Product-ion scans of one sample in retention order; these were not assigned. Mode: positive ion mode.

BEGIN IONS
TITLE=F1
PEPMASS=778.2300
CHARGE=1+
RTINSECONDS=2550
184.0049 67
281.0828 78
282.0547 65
355.1541 100
357.0885 58
371.1967 137
372.1177 64
373.1896 116
429.1497 107
430.0881 68
431.1097 139
445.1132 113
446.2004 60
447.1448 184
503.1245 105
504.1293 112
505.1326 327
521.1827 97
741.7058 56
742.6360 237
743.2545 999
759.8593 58
END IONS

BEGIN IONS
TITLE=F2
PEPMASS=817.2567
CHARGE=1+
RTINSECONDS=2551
184.0220 41
599.5658 196
600.5565 999
601.5757 401
632.8279 75
633.6508 169
645.6506 41
744.5769 46
799.7284 42
800.7224 46
END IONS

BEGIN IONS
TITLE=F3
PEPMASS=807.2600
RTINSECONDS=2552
184.0116 397
280.9636 249
281.9764 223
283.0429 238
356.1203 201
357.0355 204
371.0924 227
372.0631 282
373.1165 270
374.1317 205
430.1245 351
431.0706 368
432.0737 246
446.2043 192
447.1054 193
448.1387 232
504.0954 284
505.1418 479
506.1437 748
522.1947 159
744.1451 999
788.6018 164
END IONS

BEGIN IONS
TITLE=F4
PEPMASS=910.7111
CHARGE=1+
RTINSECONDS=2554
306.2162 85
431.0238 75
432.1415 78
461.3115 69
526.6826 68
605.7466 140
648.4374 69
650.6655 260
654.0183 77
710.8378 72
725.6746 162
791.6073 999
792.5615 464
823.6219 142
831.0132 91
849.9185 96
850.6095 212
851.7111 162
852.6217 78
892.6273 264
893.6793 464
902.6949 104
END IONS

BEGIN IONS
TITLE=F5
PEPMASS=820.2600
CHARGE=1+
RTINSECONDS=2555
184.0830 57
194.9834 96
355.1163 44
507.3345 62
575.6172 293
576.6265 85
602.6259 66
625.6913 171
626.6708 116
634.7718 61
635.6959 188
647.5511 999
648.6304 656
757.7711 44
785.3147 41
801.6707 135
802.6710 104
END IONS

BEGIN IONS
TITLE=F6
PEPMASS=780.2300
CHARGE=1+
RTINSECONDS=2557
183.9997 90
283.0779 69
357.0797 78
373.0559 186
392.4159 51
431.1609 110
432.1046 70
433.1562 62
447.1772 92
448.2872 59
449.2301 62
504.1544 75
505.1303 155
506.1308 106
507.1825 140
521.2366 80
607.5704 52
621.5680 55
650.3921 52
744.2876 114
745.1970 999
762.5309 71
END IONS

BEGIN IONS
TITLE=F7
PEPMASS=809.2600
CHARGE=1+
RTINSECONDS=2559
184.0530 506
282.1284 168
283.1001 215
357.1313 226
372.1511 182
373.1516 229
374.2222 228
375.1364 181
431.2015 217
432.1404 290
433.1966 175
448.2073 267
505.2697 200
506.1632 430
507.1952 318
508.2146 301
623.6388 494
624.6559 999
745.2883 307
746.1923 852
790.5940 193
791.5364 285
END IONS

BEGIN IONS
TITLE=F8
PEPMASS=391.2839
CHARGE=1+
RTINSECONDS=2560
113.1058 359
148.9711 992
166.9925 193
261.1676 236
279.1246 999
373.3802 67
END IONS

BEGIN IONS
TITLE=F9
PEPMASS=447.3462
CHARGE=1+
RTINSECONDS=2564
85.1113 142
99.0401 146
141.0751 633
289.0871 999
307.2105 189
END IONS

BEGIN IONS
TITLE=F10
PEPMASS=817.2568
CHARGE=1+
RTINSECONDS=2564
184.0874 223
219.1868 316
526.4139 78
576.2800 75
599.5894 820
600.5765 999
630.7604 49
631.6766 188
632.6016 288
645.5238 47
688.4895 182
744.4274 301
757.2865 58
798.7142 103
END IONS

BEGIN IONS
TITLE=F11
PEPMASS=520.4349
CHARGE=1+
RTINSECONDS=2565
137.0839 70
169.1320 63
227.0967 59
281.1075 114
282.1584 84
296.9903 58
349.3042 103
403.2466 122
406.4138 58
416.1150 70
430.1116 97
447.4360 176
457.3515 252
460.3093 156
475.3612 999
476.4798 63
484.4007 75
502.4326 583
503.3878 532
504.1492 305
511.5754 175
512.5225 59
END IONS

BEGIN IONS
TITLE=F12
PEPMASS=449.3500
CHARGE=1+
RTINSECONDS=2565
85.1146 266
99.1108 204
100.1230 100
141.1132 759
142.0944 664
143.0897 175
148.9615 52
289.1214 396
290.2102 938
291.1884 999
307.2830 52
308.1826 157
309.2033 217
END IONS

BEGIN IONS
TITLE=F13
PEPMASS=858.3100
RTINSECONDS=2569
183.9647 56
207.9424 51
282.9612 87
651.6024 96
673.5526 999
753.8246 55
760.5623 74
770.5001 113
771.4838 616
798.5900 74
800.5132 41
822.6263 46
840.4088 239
END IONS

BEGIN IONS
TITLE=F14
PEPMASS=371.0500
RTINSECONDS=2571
147.0029 49
194.9477 85
259.1370 122
294.9489 54
328.9710 351
353.1028 79
355.0350 999
355.7606 51
END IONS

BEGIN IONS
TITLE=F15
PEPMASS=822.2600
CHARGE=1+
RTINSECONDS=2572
120.9661 81
125.0004 49
184.0732 999
195.0026 123
222.0131 119
330.1078 41
766.4596 72
END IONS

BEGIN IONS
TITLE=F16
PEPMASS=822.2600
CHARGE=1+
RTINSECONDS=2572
183.9864 333
221.9974 317
355.1664 109
459.2437 191
483.3951 126
575.4915 991
604.4645 199
622.6180 202
623.6508 172
626.8118 102
627.6302 107
637.5726 381
647.5477 153
648.5548 132
649.5633 791
650.6381 185
720.4976 283
721.5897 110
763.6757 122
766.5580 227
803.5654 211
804.6930 999
END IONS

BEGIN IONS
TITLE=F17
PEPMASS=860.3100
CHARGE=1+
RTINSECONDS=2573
208.1052 61
576.3445 45
600.6580 48
653.5681 178
657.5845 67
674.7500 103
675.5752 999
762.9152 54
772.3923 135
773.5557 299
797.5664 51
800.6798 46
802.4352 138
841.8774 60
842.7023 304
843.6113 50
END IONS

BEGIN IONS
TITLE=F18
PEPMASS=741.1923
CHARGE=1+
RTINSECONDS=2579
184.0954 335
365.3986 201
367.3397 410
465.4196 185
524.4802 199
535.2978 283
559.6313 210
600.5018 579
617.4563 205
643.5890 807
649.4800 253
667.3228 216
678.4041 213
681.4827 999
682.6162 936
683.5978 332
696.4525 779
697.3632 185
698.8188 223
722.5873 861
723.6582 531
724.6062 183
END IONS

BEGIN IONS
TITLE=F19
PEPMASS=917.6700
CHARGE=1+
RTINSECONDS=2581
469.3369 441
470.3293 999
471.3311 539
899.6320 75
END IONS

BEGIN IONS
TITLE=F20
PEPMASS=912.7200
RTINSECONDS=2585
286.9775 804
584.1616 293
607.2341 280
608.4016 145
628.2109 236
651.6717 147
652.5955 217
672.9571 212
724.4445 159
727.6462 613
772.6660 234
791.7654 266
792.5947 999
793.4989 229
815.6675 194
825.5527 597
827.7019 260
849.8435 191
854.6471 200
880.5607 164
894.6104 960
895.5735 494
END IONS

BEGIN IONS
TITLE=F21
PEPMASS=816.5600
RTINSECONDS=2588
184.0600 114
599.6003 687
629.7062 56
630.7230 66
631.6464 999
798.8157 70
799.7726 77
END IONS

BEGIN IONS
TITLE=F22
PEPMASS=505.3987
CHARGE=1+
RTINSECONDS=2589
223.8829 42
281.1007 154
283.0903 285
291.2531 50
341.1198 67
343.0631 64
375.4161 40
417.0700 98
432.4263 40
442.3434 130
459.4344 106
460.3155 999
463.5320 49
469.4086 120
487.3816 293
488.3153 73
489.0585 42
489.7669 53
END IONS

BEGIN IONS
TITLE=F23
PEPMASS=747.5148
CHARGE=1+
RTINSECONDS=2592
184.0730 999
185.0770 81
301.0753 40
433.2306 45
463.2169 105
END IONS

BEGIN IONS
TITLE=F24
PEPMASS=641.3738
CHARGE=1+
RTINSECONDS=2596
194.9855 999
196.0294 199
255.2814 84
355.1544 209
371.1512 344
445.1497 163
457.3680 102
468.4699 85
469.3450 99
470.4595 101
543.3420 104
579.4511 406
582.3690 229
584.4221 151
593.1614 427
597.4396 289
605.6323 117
607.3848 130
623.9362 122
624.6291 719
625.4266 351
633.9009 90
END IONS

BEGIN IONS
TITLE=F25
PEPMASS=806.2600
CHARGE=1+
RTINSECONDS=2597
184.0740 153
281.0798 283
282.0833 196
283.0653 301
355.0818 155
357.0763 189
371.0606 402
372.1017 276
373.1818 369
429.1264 260
430.1924 152
431.1427 344
445.1533 337
446.1342 282
447.0767 320
503.2007 358
504.1223 390
505.0804 859
521.2308 253
621.5983 152
742.5084 192
743.2766 999
END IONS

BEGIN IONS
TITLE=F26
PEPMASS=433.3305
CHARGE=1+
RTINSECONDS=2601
99.0846 146
127.1176 536
141.0659 615
148.9430 252
209.0015 45
210.9856 64
269.0744 42
275.0941 999
289.0958 969
293.2153 264
307.1230 208
318.9683 76
320.9315 492
322.8730 374
345.0212 43
415.2951 119
416.3274 44
END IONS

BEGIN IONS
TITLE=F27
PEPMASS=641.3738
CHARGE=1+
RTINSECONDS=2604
194.9604 999
456.5135 73
578.0629 109
595.9389 47
596.6121 68
623.4296 134
624.7066 107
END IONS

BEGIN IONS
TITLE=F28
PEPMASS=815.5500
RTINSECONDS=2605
183.9939 157
629.6117 142
630.5880 999
797.6366 68
END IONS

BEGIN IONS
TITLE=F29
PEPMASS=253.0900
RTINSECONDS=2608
59.0916 516
123.1611 54
151.1432 54
168.9715 102
175.0388 77
177.0827 58
189.1647 41
191.1702 43
193.0342 251
195.0044 587
195.8590 50
197.1882 71
207.2423 93
210.9792 999
217.2220 165
235.1674 963
END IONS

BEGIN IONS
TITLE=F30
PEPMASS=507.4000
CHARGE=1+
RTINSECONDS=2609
461.5329 135
462.3350 999
489.4014 107
END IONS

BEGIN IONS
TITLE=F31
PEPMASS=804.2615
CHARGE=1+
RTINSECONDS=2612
184.0096 115
280.9930 402
297.0352 145
341.0385 98
355.1144 314
371.1039 555
389.0054 86
429.1071 575
445.0648 402
503.1163 999
519.1772 220
605.6804 106
618.6945 51
619.5692 311
663.5613 66
717.5155 83
739.2063 45
740.5829 169
741.2906 519
745.6348 140
785.5830 83
786.6493 172
END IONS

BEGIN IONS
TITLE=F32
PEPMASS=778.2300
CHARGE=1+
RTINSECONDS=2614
184.0186 364
281.0965 85
282.0426 68
355.0618 84
357.1734 91
371.2639 100
372.0712 79
373.2068 127
431.2558 150
445.1779 93
446.1530 57
447.2100 165
503.3068 131
504.2226 97
505.1919 284
521.3466 114
637.6686 152
715.7571 77
742.1864 226
743.2000 999
759.6987 57
760.5541 122
END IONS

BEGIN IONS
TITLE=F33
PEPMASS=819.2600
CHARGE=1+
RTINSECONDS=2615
575.5374 999
601.5400 247
602.5479 221
634.6027 73
647.5402 201
END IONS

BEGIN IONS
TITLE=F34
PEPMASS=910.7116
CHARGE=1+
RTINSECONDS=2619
283.0515 260
355.1860 177
432.0632 237
542.4413 212
625.5227 210
649.6013 238
650.6167 999
659.5537 737
715.5901 216
725.7156 609
791.6149 292
792.5773 194
810.5834 179
823.6505 634
834.8326 216
851.6968 262
852.6058 227
863.6659 304
874.7484 214
875.7023 187
892.6096 898
893.6261 476
END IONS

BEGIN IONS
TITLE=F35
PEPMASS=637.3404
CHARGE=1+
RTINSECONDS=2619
255.0784 31
281.1301 79
311.1407 126
337.1929 77
353.1875 25
367.2033 211
375.1122 108
385.2140 51
393.0865 31
431.1746 622
525.1780 72
581.2407 141
637.3419 999
END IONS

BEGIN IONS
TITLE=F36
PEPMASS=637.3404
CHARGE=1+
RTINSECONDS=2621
229.0579 55
285.1142 66
297.0854 149
337.3246 41
353.1696 200
367.1813 104
375.1101 406
431.1879 999
432.1481 92
581.2687 437
619.4238 48
END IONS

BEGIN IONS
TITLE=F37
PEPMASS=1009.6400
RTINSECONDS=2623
450.1862 362
461.3517 347
651.3139 290
679.3598 301
727.7769 447
753.7186 505
791.6379 426
804.6543 300
805.7367 388
814.6254 745
852.5182 303
864.5149 348
869.5730 680
877.4113 537
889.5447 290
917.6591 491
924.6301 328
949.0775 309
951.9332 506
955.4022 289
991.6854 999
992.4318 720
END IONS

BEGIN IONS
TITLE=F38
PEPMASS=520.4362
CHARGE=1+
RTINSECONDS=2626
123.0710 87
169.1164 91
184.1281 62
346.9539 75
390.3065 155
399.2876 74
419.3163 73
429.8455 67
432.4030 64
439.2664 73
444.5435 70
447.3694 159
457.3429 282
460.2918 63
461.1777 114
462.4828 114
475.3377 999
485.3051 61
502.3868 672
503.3470 495
504.1970 96
512.0195 84
END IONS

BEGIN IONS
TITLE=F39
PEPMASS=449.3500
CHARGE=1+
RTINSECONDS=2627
85.0657 198
99.1045 169
141.0826 592
142.0526 544
143.0737 155
149.0437 53
149.9493 43
289.2252 370
290.1832 983
291.1332 999
307.1422 54
308.1976 172
309.2269 222
431.2825 92
END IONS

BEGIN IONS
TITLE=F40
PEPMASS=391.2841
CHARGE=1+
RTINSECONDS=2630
113.0585 328
148.9576 926
167.0080 188
260.2995 44
261.0732 184
279.0915 999
373.3214 51
END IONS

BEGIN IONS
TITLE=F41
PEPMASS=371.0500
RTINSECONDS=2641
129.0065 84
147.0242 73
194.9795 127
241.0195 64
259.1289 252
294.9402 54
310.9865 55
325.2564 42
328.9797 603
353.2220 166
355.0753 999
END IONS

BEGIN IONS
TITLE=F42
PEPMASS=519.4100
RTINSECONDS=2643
255.1416 73
281.0765 164
297.1419 72
311.1804 57
414.2953 60
415.0628 106
431.3481 54
440.1979 82
445.3436 57
456.3695 73
459.4738 86
460.2173 110
461.3001 131
463.7526 67
473.4376 82
474.3508 468
475.2934 78
484.3030 63
500.7048 190
501.4838 999
502.3326 266
503.1507 243
END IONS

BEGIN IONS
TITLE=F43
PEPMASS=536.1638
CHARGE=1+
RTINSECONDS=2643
147.0656 51
149.0450 711
167.0555 161
221.0843 134
223.0635 76
225.0429 97
239.0950 57
281.0514 750
299.0620 999
326.9659 101
341.0177 83
344.9765 340
359.0289 129
415.0370 168
END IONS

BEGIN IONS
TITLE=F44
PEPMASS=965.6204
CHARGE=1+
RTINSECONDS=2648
534.5448 232
542.3136 223
558.8832 278
609.4319 487
610.4133 284
670.5316 349
723.6810 612
751.1733 300
757.6132 335
819.5691 579
825.6501 223
829.6229 312
876.6678 350
877.5884 299
878.7640 571
880.5287 559
902.5231 342
905.6405 643
907.6282 389
918.6761 472
921.7471 320
947.5973 999
END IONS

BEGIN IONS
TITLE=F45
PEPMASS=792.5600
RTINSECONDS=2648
184.0731 429
198.9737 69
337.2725 49
575.5027 999
607.5572 199
651.5370 62
END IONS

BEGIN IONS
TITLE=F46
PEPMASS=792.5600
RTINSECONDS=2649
437.2079 253
463.2121 45
575.5613 999
605.6215 156
606.6248 154
607.5713 815
651.5353 175
774.5416 69
775.5756 76
END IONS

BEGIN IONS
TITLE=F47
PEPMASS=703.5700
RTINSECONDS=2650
184.0517 999
184.9983 262
185.9953 115
685.6118 175
END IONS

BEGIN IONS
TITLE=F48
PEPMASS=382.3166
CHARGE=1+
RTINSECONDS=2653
103.0637 999
175.0690 492
319.1853 41
337.2348 231
364.2940 195
END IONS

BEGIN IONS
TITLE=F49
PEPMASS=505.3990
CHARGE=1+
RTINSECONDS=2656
170.1488 104
207.1028 177
279.1692 143
281.0234 100
283.0383 206
308.0343 101
341.0591 98
346.1266 80
347.2627 172
389.3405 99
407.4656 186
408.3515 85
446.3640 485
447.1638 261
460.3581 999
461.4156 182
469.3952 101
470.3620 77
487.3643 920
488.3427 291
489.1622 389
490.1441 190
END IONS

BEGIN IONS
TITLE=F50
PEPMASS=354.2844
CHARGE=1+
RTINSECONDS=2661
103.0618 999
175.0670 701
266.9670 74
336.2639 88
337.2886 300
END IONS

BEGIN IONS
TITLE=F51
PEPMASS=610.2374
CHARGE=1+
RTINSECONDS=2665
104.1071 152
149.0448 179
184.0732 377
185.0767 63
221.0840 288
237.0789 58
239.0946 153
266.9996 46
281.0507 147
285.0096 279
299.0614 188
344.9769 45
355.0695 999
400.9850 124
415.0370 86
418.9947 49
END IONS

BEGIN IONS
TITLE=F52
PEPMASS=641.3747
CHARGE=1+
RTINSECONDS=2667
194.9581 999
339.3661 48
456.3700 152
493.4469 40
495.5338 80
517.5672 563
543.5865 52
560.6064 57
565.6949 53
567.5247 64
578.4644 146
583.3110 60
585.4832 61
595.4163 78
596.4973 78
611.7426 49
622.8709 90
623.6228 157
624.5535 90
END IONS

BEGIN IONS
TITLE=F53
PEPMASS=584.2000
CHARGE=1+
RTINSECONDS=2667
237.0792 999
238.0798 320
239.0758 546
311.0982 46
313.0958 51
END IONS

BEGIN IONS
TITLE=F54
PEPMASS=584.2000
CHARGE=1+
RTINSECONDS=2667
237.0777 170
238.0592 67
239.0697 127
373.1034 44
535.1187 999
535.8372 46
END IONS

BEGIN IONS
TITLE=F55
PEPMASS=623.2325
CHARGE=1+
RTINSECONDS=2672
159.0921 144
184.1140 181
291.3128 147
313.3494 238
337.3895 260
367.2769 140
371.1234 208
372.1704 259
510.3134 203
511.3417 195
559.6414 187
560.5561 360
563.4333 628
564.5165 280
565.4429 327
566.2810 441
567.3665 854
577.6445 999
578.5408 467
588.4656 172
604.6174 519
605.4791 892
END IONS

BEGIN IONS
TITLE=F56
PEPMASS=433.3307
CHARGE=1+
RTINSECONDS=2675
99.0858 135
127.0919 635
141.1059 802
148.9647 204
208.8966 55
210.8687 54
275.1340 983
289.0854 999
293.0811 310
307.1570 202
318.9411 66
320.9230 506
321.9919 69
322.9097 344
370.2497 60
415.2426 224
416.2538 58
END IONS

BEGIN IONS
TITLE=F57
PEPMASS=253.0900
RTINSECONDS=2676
137.1606 40
141.1424 80
147.1446 87
169.0030 49
177.1171 50
179.1378 55
193.1081 203
195.0425 800
196.0580 43
197.1576 56
207.1411 160
211.0093 897
217.1986 234
225.2424 47
235.1872 999
END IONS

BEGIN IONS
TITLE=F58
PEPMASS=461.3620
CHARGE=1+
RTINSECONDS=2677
99.1016 498
141.0700 999
148.9849 109
155.0667 534
167.0469 72
289.0997 924
303.0714 759
307.1688 748
321.1989 748
END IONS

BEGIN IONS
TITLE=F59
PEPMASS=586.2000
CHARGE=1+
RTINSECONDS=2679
237.0791 641
238.0796 420
239.0757 999
240.0767 235
241.0718 161
313.0954 79
END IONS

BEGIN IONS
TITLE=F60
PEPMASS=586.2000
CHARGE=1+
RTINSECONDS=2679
237.0542 81
238.0692 68
239.0406 171
240.0751 41
241.0213 40
536.4221 118
537.1581 999
END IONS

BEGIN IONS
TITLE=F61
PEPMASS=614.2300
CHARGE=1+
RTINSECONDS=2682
95.0857 60
123.1170 46
327.2870 63
357.0675 113
401.1063 95
457.1691 999
513.2311 488
569.2924 87
END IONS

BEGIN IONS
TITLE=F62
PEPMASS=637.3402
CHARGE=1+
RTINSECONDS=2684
311.1072 41
337.1527 42
353.1781 65
367.1741 121
375.1143 440
385.3043 50
431.1790 999
432.1359 52
581.2628 138
637.3453 382
END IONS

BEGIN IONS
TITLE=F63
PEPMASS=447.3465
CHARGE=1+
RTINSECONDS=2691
85.1127 144
99.1051 132
141.0776 621
148.9670 83
289.1503 999
307.1787 204
END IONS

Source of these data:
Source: Mus musculus
Mass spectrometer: LTQ Orbitrap Velos
Preparation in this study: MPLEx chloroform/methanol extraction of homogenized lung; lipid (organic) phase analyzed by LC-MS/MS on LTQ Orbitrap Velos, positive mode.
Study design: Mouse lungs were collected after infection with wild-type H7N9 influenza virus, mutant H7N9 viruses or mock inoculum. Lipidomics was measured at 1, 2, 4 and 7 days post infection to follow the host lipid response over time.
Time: 1 days
Material: lung
Method: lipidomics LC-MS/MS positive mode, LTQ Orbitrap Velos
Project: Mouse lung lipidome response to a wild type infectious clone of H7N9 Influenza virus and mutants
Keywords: omics, lipidomics, H7N9
MassIVE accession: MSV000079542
